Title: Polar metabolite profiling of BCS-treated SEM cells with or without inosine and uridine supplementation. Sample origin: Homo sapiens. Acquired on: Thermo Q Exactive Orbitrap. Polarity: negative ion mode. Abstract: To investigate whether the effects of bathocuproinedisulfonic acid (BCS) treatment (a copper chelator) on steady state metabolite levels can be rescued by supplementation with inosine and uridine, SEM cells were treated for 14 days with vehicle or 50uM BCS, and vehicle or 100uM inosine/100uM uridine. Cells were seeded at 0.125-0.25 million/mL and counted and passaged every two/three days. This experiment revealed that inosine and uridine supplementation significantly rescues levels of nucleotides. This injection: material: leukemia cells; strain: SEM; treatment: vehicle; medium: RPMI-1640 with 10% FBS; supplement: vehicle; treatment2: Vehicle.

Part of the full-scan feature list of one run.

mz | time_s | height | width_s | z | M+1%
108.046 | 983 | 1.5e4 | 9 | - | -
370.944 | 984 | 2.2e4 | 16 | - | -
177.093 | 984 | 2.2e4 | 51 | - | -
392.863 | 985 | 3.1e4 | 61 | - | -
164.029 | 985 | 1.6e4 | 11 | - | -
175.018 | 986 | 4.3e4 | 38 | - | -
166.045 | 986 | 2.2e4 | 21 | - | -
276.017 | 986 | 1.8e4 | 31 | - | -
197.997 | 988 | 2.3e4 | 10 | - | -
274.880 | 988 | 2.1e4 | 5 | - | -
494.889 | 988 | 1.8e4 | 23 | - | -
138.972 | 988 | 1.7e4 | 22 | - | -
142.052 | 989 | 1.9e4 | 21 | - | -
210.034 | 989 | 1.7e4 | 22 | - | -
283.961 | 990 | 5.2e4 | 49 | - | -
338.989 | 990 | 2.3e4 | 42 | - | -
201.114 | 990 | 2.0e4 | 15 | - | -
174.938 | 990 | 2.0e4 | 16 | - | -
232.937 | 990 | 1.7e4 | 10 | - | -
104.036 | 990 | 1.5e4 | 18 | - | -
194.953 | 990 | 1.5e4 | 18 | - | -
401.959 | 991 | 2.0e5 | 17 | 1 | 15
425.971 | 991 | 6.6e4 | 20 | - | -
158.977 | 991 | 6.1e4 | 20 | - | -
137.942 | 991 | 2.6e4 | 44 | - | -
330.922 | 991 | 1.6e4 | 15 | - | -
219.940 | 991 | 1.5e4 | 12 | - | -
80.965 | 993 | 5.3e5 | 12 | - | -
406.902 | 993 | 1.1e5 | 105 | 1 | 25
197.996 | 993 | 2.5e4 | 9 | - | -
150.003 | 993 | 1.7e4 | 46 | - | -
268.924 | 993 | 1.7e4 | 9 | - | -
223.029 | 993 | 1.6e4 | 21 | - | -
135.031 | 994 | 1.2e6 | 12 | - | -
145.016 | 994 | 3.9e5 | 11 | - | -
414.845 | 994 | 2.7e4 | 99 | - | -
193.025 | 994 | 2.1e4 | 27 | - | -
139.009 | 994 | 2.1e4 | 33 | - | -
224.916 | 994 | 1.9e4 | 10 | - | -
334.998 | 994 | 1.7e4 | 22 | - | -
494.861 | 994 | 1.6e4 | 17 | - | -
314.886 | 995 | 6.4e4 | 125 | - | -
175.018 | 995 | 3.9e4 | 48 | - | -
124.005 | 995 | 2.4e4 | 13 | - | -
194.047 | 995 | 2.0e4 | 39 | - | -
234.933 | 995 | 1.9e4 | 16 | - | -
250.145 | 995 | 1.7e4 | 7 | - | -
178.052 | 995 | 1.5e4 | 9 | - | -
80.965 | 996 | 5.0e5 | 13 | - | -
138.021 | 996 | 3.7e5 | 28 | - | -
399.021 | 996 | 3.9e4 | 18 | - | -
335.902 | 996 | 2.4e4 | 56 | - | -
131.073 | 996 | 1.7e4 | 12 | - | -
126.906 | 996 | 1.7e4 | 33 | - | -
118.953 | 996 | 1.6e4 | 5 | - | -
442.962 | 997 | 4.1e4 | 60 | - | -
85.004 | 997 | 1.9e4 | 11 | - | -
218.945 | 997 | 1.9e4 | 28 | - | -
243.180 | 997 | 1.8e4 | 12 | - | -
184.992 | 997 | 1.6e4 | 18 | - | -
112.989 | 999 | 1.6e5 | 10 | - | -
199.098 | 999 | 1.7e4 | 11 | - | -
210.932 | 1000 | 5.9e4 | 60 | - | -
194.941 | 1000 | 5.4e4 | 97 | - | -
170.998 | 1000 | 2.9e4 | 27 | - | -
209.935 | 1000 | 1.9e4 | 28 | - | -
284.974 | 1000 | 1.7e4 | 11 | - | -
269.131 | 1000 | 1.5e4 | 18 | - | -
153.993 | 1001 | 2.2e4 | 24 | - | -
124.005 | 1001 | 1.7e4 | 9 | - | -
252.994 | 1001 | 1.5e4 | 9 | - | -
250.948 | 1002 | 8.3e4 | 136 | - | -
196.980 | 1002 | 3.0e4 | 64 | - | -
234.922 | 1002 | 2.7e4 | 80 | - | -
176.934 | 1002 | 2.3e4 | 111 | - | -
201.982 | 1002 | 2.1e4 | 18 | - | -
197.997 | 1002 | 2.1e4 | 10 | - | -
101.036 | 1002 | 2.0e4 | 13 | - | -
139.977 | 1002 | 1.9e4 | 6 | - | -
485.133 | 1002 | 1.8e4 | 10 | - | -
260.929 | 1002 | 1.6e4 | 15 | - | -
99.009 | 1004 | 3.7e5 | 21 | - | -
127.005 | 1004 | 3.2e5 | 6 | - | -
288.909 | 1004 | 3.9e4 | 32 | - | -
357.010 | 1004 | 2.7e4 | 17 | - | -
118.024 | 1004 | 1.6e4 | 12 | - | -
310.902 | 1005 | 4.6e4 | 80 | - | -
332.897 | 1005 | 2.2e4 | 77 | - | -
166.024 | 1005 | 1.5e4 | 23 | - | -
292.891 | 1006 | 4.4e4 | 76 | - | -
380.863 | 1006 | 2.1e4 | 42 | - | -
123.058 | 1006 | 1.9e4 | 20 | - | -
204.031 | 1006 | 1.7e4 | 20 | - | -
213.187 | 1006 | 1.6e4 | 9 | - | -
260.918 | 1006 | 1.4e4 | 16 | - | -
135.031 | 1007 | 1.3e6 | 7 | - | -
128.037 | 1007 | 6.8e5 | 16 | - | -
228.161 | 1007 | 1.8e4 | 9 | - | -
319.899 | 1007 | 1.5e4 | 13 | - | -
341.109 | 1008 | 2.3e4 | 92 | - | -
436.828 | 1008 | 2.0e4 | 32 | - | -
142.052 | 1008 | 1.7e4 | 7 | - | -
185.970 | 1008 | 1.5e4 | 17 | - | -
127.005 | 1010 | 3.1e5 | 10 | - | -
286.912 | 1010 | 5.9e4 | 50 | - | -
130.089 | 1010 | 1.9e4 | 23 | - | -
339.057 | 1010 | 1.6e4 | 6 | - | -
211.019 | 1010 | 1.4e4 | 17 | - | -
145.016 | 1011 | 4.2e5 | 17 | - | -
208.935 | 1011 | 1.3e5 | 72 | - | -
132.869 | 1011 | 1.3e5 | 182 | - | -
235.954 | 1011 | 2.9e4 | 28 | - | -
228.000 | 1011 | 2.5e4 | 76 | - | -
289.029 | 1011 | 1.9e4 | 49 | - | -
166.045 | 1011 | 1.7e4 | 20 | - | -
80.965 | 1012 | 5.0e5 | 5 | - | -
136.864 | 1012 | 4.1e4 | 75 | - | -
417.031 | 1012 | 2.5e4 | 31 | - | -
234.933 | 1012 | 2.3e4 | 18 | - | -
226.182 | 1012 | 2.0e4 | 34 | - | -
199.135 | 1012 | 1.5e4 | 17 | - | -
74.994 | 1013 | 3.7e4 | 7 | - | -
313.931 | 1013 | 3.6e4 | 23 | - | -
165.032 | 1013 | 1.5e4 | 31 | - | -
136.941 | 1015 | 2.1e4 | 98 | - | -
223.029 | 1015 | 1.6e4 | 21 | - | -
183.000 | 1015 | 1.5e4 | 23 | - | -
134.866 | 1016 | 8.5e4 | 139 | - | -
123.058 | 1016 | 1.8e4 | 30 | - | -
240.871 | 1016 | 1.8e4 | 20 | - | -
426.022 | 1016 | 1.6e4 | 33 | - | -
127.005 | 1017 | 3.0e5 | 7 | - | -
112.989 | 1017 | 1.7e5 | 30 | - | -
297.047 | 1017 | 1.9e4 | 44 | - | -
118.953 | 1017 | 1.8e4 | 23 | - | -
131.073 | 1017 | 1.8e4 | 26 | - | -
97.041 | 1017 | 1.5e4 | 23 | - | -
201.982 | 1017 | 1.5e4 | 20 | - | -
242.961 | 1017 | 1.4e4 | 15 | - | -
380.047 | 1018 | 1.9e4 | 32 | - | -
192.974 | 1018 | 1.9e4 | 23 | - | -
123.021 | 1018 | 1.8e4 | 14 | - | -
85.004 | 1018 | 1.7e4 | 26 | - | -
212.975 | 1020 | 1.6e4 | 16 | - | -
94.956 | 1020 | 1.5e4 | 21 | - | -
426.991 | 1021 | 2.8e4 | 30 | - | -
132.032 | 1021 | 1.9e4 | 10 | - | -
329.925 | 1021 | 1.6e4 | 10 | - | -
219.042 | 1021 | 1.5e4 | 7 | - | -
294.912 | 1023 | 1.5e4 | 6 | - | -
260.929 | 1026 | 2.1e4 | 32 | - | -
124.005 | 1027 | 2.0e4 | 10 | - | -
252.994 | 1027 | 1.6e4 | 36 | - | -
153.993 | 1028 | 1.9e4 | 25 | - | -
128.037 | 1029 | 6.4e5 | 18 | - | -
216.935 | 1029 | 1.4e4 | 11 | - | -
127.005 | 1031 | 3.0e5 | 12 | - | -
336.868 | 1031 | 4.1e4 | 31 | - | -
214.072 | 1031 | 1.8e4 | 9 | - | -
222.916 | 1031 | 1.7e4 | 14 | - | -
100.986 | 1033 | 2.6e5 | 33 | - | -
144.003 | 1033 | 1.6e4 | 15 | - | -
80.965 | 1034 | 4.8e5 | 15 | - | -
240.881 | 1034 | 1.5e4 | 18 | - | -
282.897 | 1034 | 1.4e4 | 15 | - | -
277.144 | 1037 | 2.1e4 | 59 | - | -
169.088 | 1039 | 1.5e4 | 11 | - | -
219.042 | 1039 | 1.5e4 | 11 | - | -
158.945 | 1040 | 1.5e4 | 10 | - | -
223.997 | 1043 | 1.6e4 | 31 | - | -
99.009 | 1045 | 3.1e5 | 10 | - | -
127.005 | 1045 | 2.7e5 | 12 | - | -
128.037 | 1047 | 6.1e5 | 9 | - | -
